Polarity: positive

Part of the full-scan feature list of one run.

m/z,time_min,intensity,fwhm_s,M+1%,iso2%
111.015,5.05,1.4e1,7,-,-
109.970,5.05,1.3e1,14,-,-
243.882,5.05,1.0e1,7,-,-
208.067,5.08,2.0e1,7,-,-
267.901,5.08,1.5e1,6,-,-
126.968,5.08,1.5e1,13,-,-
112.960,5.08,1.2e1,12,-,-
153.129,5.08,9.1e0,9,-,-
161.969,5.08,8.1e0,10,-,-
378.841,5.08,4.1e0,6,-,-
153.960,5.10,1.3e1,13,-,-
266.896,5.10,9.1e0,4,-,-
187.995,5.10,5.1e0,12,-,-
236.938,5.12,1.1e1,4,-,-
384.841,5.12,6.1e0,7,-,-
128.037,5.12,4.1e0,8,-,-
187.923,5.13,1.6e1,6,-,-
291.889,5.13,1.2e1,9,-,-
184.922,5.13,8.1e0,10,-,-
382.842,5.13,7.5e0,10,-,-
189.928,5.13,6.1e0,7,-,-
101.044,5.13,4.8e0,8,-,-
281.057,5.15,1.4e1,12,-,-
149.934,5.17,1.1e1,7,-,-
202.422,5.17,4.1e0,11,-,-
391.287,5.19,1.9e1,8,-,-
302.853,5.19,1.0e1,8,-,-
108.514,5.19,1.0e1,11,-,-
101.092,5.19,7.1e0,5,-,-
114.968,5.20,1.8e1,10,-,-
100.959,5.22,1.7e1,34,-,-
181.928,5.22,1.5e1,7,-,-
397.011,5.24,2.0e1,10,-,-
109.512,5.24,5.1e0,5,-,-
108.964,5.25,2.0e1,8,-,-
112.957,5.25,1.7e1,11,-,-
102.013,5.25,8.1e0,12,-,-
250.866,5.25,6.1e0,4,-,-
128.953,5.27,2.0e1,26,-,-
396.998,5.27,2.0e1,8,-,-
236.943,5.27,1.1e1,8,-,-
143.000,5.29,1.4e1,8,-,-
156.967,5.29,7.1e0,5,-,-
111.965,5.29,4.1e0,10,-,-
243.893,5.30,7.1e0,9,-,-
195.994,5.30,6.0e0,8,-,-
398.833,5.30,5.2e0,9,-,-
102.950,5.30,4.1e0,6,-,-
158.003,5.34,1.1e1,4,-,-
112.961,5.36,1.2e1,16,-,-
159.962,5.36,1.1e1,13,-,-
142.995,5.37,1.5e1,4,-,-
179.068,5.37,1.0e1,7,-,-
444.771,5.37,7.1e0,5,-,-
208.067,5.39,9.1e0,8,-,-
108.515,5.41,1.3e1,12,-,-
185.927,5.41,1.1e1,10,-,-
142.965,5.42,1.7e1,11,-,-
250.865,5.42,1.0e1,6,-,-
158.008,5.44,1.2e1,11,-,-
153.130,5.44,8.1e0,7,-,-
313.901,5.46,1.3e1,17,-,-
195.922,5.46,7.1e0,8,-,-
117.933,5.49,1.2e1,11,-,-
155.004,5.49,1.1e1,14,-,-
124.960,5.49,1.0e1,12,-,-
447.766,5.49,9.1e0,8,-,-
118.964,5.49,6.1e0,7,-,-
141.986,5.51,1.6e1,7,-,-
397.014,5.51,9.1e0,8,-,-
101.099,5.51,8.1e0,9,-,-
100.326,5.51,7.1e0,10,-,-
102.506,5.53,1.7e1,9,-,-
112.956,5.53,1.4e1,11,-,-
211.933,5.53,4.1e0,7,-,-
282.052,5.53,3.0e0,7,-,-
128.953,5.54,1.8e1,6,-,-
149.989,5.54,5.1e0,18,-,-
116.969,5.56,1.6e1,11,-,-
102.964,5.56,8.1e0,5,-,-
281.051,5.58,1.2e1,5,-,-
299.870,5.58,8.3e0,9,-,-
100.080,5.58,6.1e0,11,-,-
223.073,5.59,7.1e0,8,-,-
158.004,5.61,1.5e1,12,-,-
160.965,5.61,6.1e0,7,-,-
410.776,5.63,7.1e0,5,-,-
579.175,5.63,6.1e0,11,-,-
187.924,5.65,1.7e1,10,-,-
144.968,5.65,1.4e1,6,-,-
184.928,5.65,1.3e1,11,-,-
267.902,5.65,1.1e1,6,-,-
109.969,5.66,1.7e1,17,-,-
147.951,5.66,1.5e1,7,-,-
306.884,5.66,1.1e1,13,-,-
110.977,5.68,1.1e1,26,-,-
100.965,5.70,2.1e1,6,-,-
181.926,5.70,1.1e1,14,-,-
159.967,5.70,1.0e1,13,-,-
128.031,5.70,5.1e0,11,-,-
